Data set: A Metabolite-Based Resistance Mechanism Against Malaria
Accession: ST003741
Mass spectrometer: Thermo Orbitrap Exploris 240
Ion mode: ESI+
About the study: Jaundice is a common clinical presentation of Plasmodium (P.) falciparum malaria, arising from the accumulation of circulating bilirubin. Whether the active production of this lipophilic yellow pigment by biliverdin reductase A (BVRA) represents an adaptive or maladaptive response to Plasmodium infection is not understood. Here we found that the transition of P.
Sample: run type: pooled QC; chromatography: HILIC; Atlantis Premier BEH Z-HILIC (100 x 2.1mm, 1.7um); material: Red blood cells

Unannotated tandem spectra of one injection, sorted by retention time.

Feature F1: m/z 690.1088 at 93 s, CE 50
81.855 [76]; 394.280 [67]; 433.609 [67]; 557.155 [100]

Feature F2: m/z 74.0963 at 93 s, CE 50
61.063 [100]

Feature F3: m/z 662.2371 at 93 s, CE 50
457.106 [15]; 469.106 [18]; 470.115 [20]; 484.131 [30]; 485.140 [46]; 486.144 [81]; 498.147 [62]; 499.153 [100]; 544.150 [24]; 545.155 [66]; 557.163 [34]; 558.167 [86]; 616.174 [36]; 617.179 [48]; 618.184 [23]; 634.174 [17]

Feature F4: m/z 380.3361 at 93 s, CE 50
56.975 [87]; 89.915 [93]; 208.914 [95]; 369.780 [100]

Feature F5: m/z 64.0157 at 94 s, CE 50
44.327 [61]; 46.995 [100]; 51.502 [60]; 54.118 [65]

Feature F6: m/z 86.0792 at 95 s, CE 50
41.662 [100]

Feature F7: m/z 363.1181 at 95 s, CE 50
81.697 [56]; 111.354 [53]; 170.579 [66]; 173.159 [59]; 275.129 [100]

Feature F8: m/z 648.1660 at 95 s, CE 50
76.962 [33]; 191.798 [35]; 270.931 [31]; 272.122 [30]; 501.141 [50]; 537.300 [37]; 619.168 [100]

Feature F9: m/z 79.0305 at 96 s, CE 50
42.034 [15]; 46.995 [4]; 61.011 [53]; 62.018 [12]; 62.990 [4]; 63.998 [100]

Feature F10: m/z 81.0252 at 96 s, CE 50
40.018 [3]; 42.034 [14]; 48.991 [4]; 54.034 [3]; 63.006 [43]; 64.014 [12]; 64.986 [3]; 65.993 [100]

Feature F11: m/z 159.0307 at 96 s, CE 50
50.845 [82]; 87.320 [100]; 134.551 [89]

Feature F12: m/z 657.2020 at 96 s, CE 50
86.123 [55]; 95.989 [58]; 281.022 [68]; 616.178 [100]

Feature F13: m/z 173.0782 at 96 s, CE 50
59.782 [82]; 69.623 [80]; 84.480 [90]; 98.711 [90]; 106.521 [97]; 116.575 [100]

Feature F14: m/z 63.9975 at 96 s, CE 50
40.794 [90]; 48.869 [86]; 55.247 [100]

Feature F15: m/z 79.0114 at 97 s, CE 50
42.034 [14]; 61.011 [43]; 62.018 [11]; 62.990 [4]; 63.998 [100]

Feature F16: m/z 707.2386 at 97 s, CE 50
245.089 [47]; 439.019 [57]; 439.094 [55]; 498.145 [81]; 558.170 [63]; 617.181 [100]; 702.052 [53]

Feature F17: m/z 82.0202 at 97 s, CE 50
41.108 [14]; 68.945 [15]; 73.044 [14]; 82.020 [100]

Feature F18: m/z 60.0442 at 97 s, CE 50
42.034 [1]; 43.018 [31]; 60.044 [100]

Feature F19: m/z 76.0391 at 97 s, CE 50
43.355 [29]; 70.785 [28]; 76.039 [100]

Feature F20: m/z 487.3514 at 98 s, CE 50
93.830 [90]; 97.637 [92]; 98.569 [96]; 99.888 [100]; 102.086 [99]; 232.199 [93]

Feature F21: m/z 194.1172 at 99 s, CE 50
58.065 [42]; 107.049 [39]; 123.948 [30]; 135.044 [100]; 194.118 [92]

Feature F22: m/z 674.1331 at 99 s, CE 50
94.857 [25]; 141.066 [29]; 200.804 [27]; 301.669 [26]; 432.919 [32]; 497.138 [59]; 498.151 [100]; 557.167 [94]; 616.178 [98]

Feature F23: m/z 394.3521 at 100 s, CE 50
83.894 [95]; 114.595 [100]; 125.829 [93]

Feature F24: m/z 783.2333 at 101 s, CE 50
260.090 [7]; 483.125 [8]; 497.142 [23]; 498.150 [49]; 557.167 [51]; 616.176 [100]; 682.159 [7]; 741.094 [8]

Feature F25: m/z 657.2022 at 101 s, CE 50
75.055 [73]; 228.425 [98]; 264.887 [100]; 373.360 [78]; 398.524 [78]

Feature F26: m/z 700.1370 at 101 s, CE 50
74.691 [100]; 76.495 [85]; 199.329 [84]; 261.810 [94]; 269.602 [83]; 579.418 [97]

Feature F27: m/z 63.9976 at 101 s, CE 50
41.015 [100]; 47.164 [86]; 59.246 [100]; 61.100 [96]

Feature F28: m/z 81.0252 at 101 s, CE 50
42.034 [13]; 48.991 [4]; 61.011 [4]; 63.006 [51]; 64.014 [10]; 64.986 [5]; 65.993 [100]

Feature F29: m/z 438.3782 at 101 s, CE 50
85.047 [91]; 120.913 [92]; 202.225 [84]; 218.785 [100]

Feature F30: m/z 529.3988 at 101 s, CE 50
86.097 [100]; 99.968 [39]; 104.107 [80]; 184.074 [93]; 474.807 [42]

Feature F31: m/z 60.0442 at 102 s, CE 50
42.034 [1]; 43.018 [34]; 60.044 [100]

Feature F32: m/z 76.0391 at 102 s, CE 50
42.272 [33]; 44.934 [37]; 48.872 [35]; 52.599 [34]; 59.415 [35]; 76.040 [100]

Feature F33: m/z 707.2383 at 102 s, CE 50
74.530 [87]; 75.583 [90]; 89.672 [98]; 94.525 [100]; 94.886 [91]; 119.648 [88]; 156.516 [99]; 238.734 [93]; 254.396 [92]

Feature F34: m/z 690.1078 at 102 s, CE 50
497.142 [54]; 498.148 [70]; 557.166 [58]; 616.178 [100]

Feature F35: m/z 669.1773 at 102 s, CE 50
166.412 [47]; 497.149 [76]; 498.158 [69]; 557.163 [100]

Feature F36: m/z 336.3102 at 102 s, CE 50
55.965 [88]; 74.883 [86]; 182.127 [100]; 200.075 [88]

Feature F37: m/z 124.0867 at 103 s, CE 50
40.905 [18]; 42.034 [100]; 124.087 [81]

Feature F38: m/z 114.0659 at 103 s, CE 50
44.049 [98]; 114.066 [100]

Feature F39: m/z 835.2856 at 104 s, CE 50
166.191 [7]; 483.130 [15]; 497.144 [48]; 498.151 [71]; 557.164 [89]; 616.178 [100]

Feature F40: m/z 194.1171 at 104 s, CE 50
70.070 [17]; 83.107 [18]; 90.994 [18]; 135.044 [100]; 194.118 [49]

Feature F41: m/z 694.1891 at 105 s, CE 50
353.147 [56]; 498.149 [100]; 500.154 [58]; 557.167 [79]; 559.165 [79]; 602.286 [55]; 618.181 [61]

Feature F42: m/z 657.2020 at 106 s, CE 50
78.165 [64]; 88.233 [89]; 203.254 [66]; 205.740 [68]; 206.967 [58]; 228.427 [100]

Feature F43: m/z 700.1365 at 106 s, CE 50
128.351 [93]; 131.540 [91]; 172.102 [92]; 204.508 [92]; 531.631 [100]

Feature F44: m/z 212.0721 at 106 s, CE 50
58.065 [50]; 66.940 [21]; 76.902 [20]; 150.055 [100]; 175.968 [22]

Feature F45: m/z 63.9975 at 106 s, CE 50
60.040 [100]

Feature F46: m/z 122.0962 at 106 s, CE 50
91.054 [9]; 122.096 [100]

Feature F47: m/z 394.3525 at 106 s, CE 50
57.622 [100]; 59.747 [89]; 107.702 [94]; 128.566 [81]; 132.703 [95]

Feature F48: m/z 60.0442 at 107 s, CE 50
42.034 [1]; 43.018 [34]; 60.044 [100]

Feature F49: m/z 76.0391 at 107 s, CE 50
61.054 [27]; 76.040 [100]

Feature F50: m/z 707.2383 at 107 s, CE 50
86.870 [85]; 136.871 [87]; 194.173 [86]; 419.882 [100]

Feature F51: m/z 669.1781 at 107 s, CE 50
273.166 [57]; 398.698 [55]; 498.150 [80]; 616.178 [100]

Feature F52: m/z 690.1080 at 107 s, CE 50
218.199 [36]; 497.141 [58]; 498.152 [81]; 557.160 [98]; 616.176 [100]

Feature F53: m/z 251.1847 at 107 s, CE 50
59.049 [100]; 59.448 [42]; 68.878 [39]; 156.868 [44]; 162.423 [42]

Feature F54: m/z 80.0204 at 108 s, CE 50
42.034 [27]; 62.010 [24]; 62.014 [62]; 63.998 [59]; 64.997 [38]; 65.001 [45]; 80.020 [100]

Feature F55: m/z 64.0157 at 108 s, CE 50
56.249 [88]; 60.237 [100]

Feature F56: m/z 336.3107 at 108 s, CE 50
50.870 [100]; 77.051 [70]; 92.162 [76]; 102.476 [79]; 105.213 [81]; 206.357 [75]

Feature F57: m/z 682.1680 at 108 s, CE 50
78.548 [83]; 92.043 [84]; 93.532 [81]; 125.780 [83]; 317.519 [87]; 332.437 [97]; 377.084 [81]; 441.220 [100]

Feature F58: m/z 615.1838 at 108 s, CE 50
152.061 [3]; 466.099 [3]; 467.107 [3]; 481.124 [8]; 482.130 [12]; 483.141 [3]; 495.146 [6]; 496.151 [37]; 497.155 [55]; 498.154 [12]; 555.171 [3]; 556.171 [61]; 556.260 [2]; 557.163 [9]; 615.183 [100]

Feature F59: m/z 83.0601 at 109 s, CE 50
42.034 [100]; 83.060 [18]

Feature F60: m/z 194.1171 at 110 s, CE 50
58.065 [25]; 107.049 [22]; 135.044 [100]; 194.117 [61]
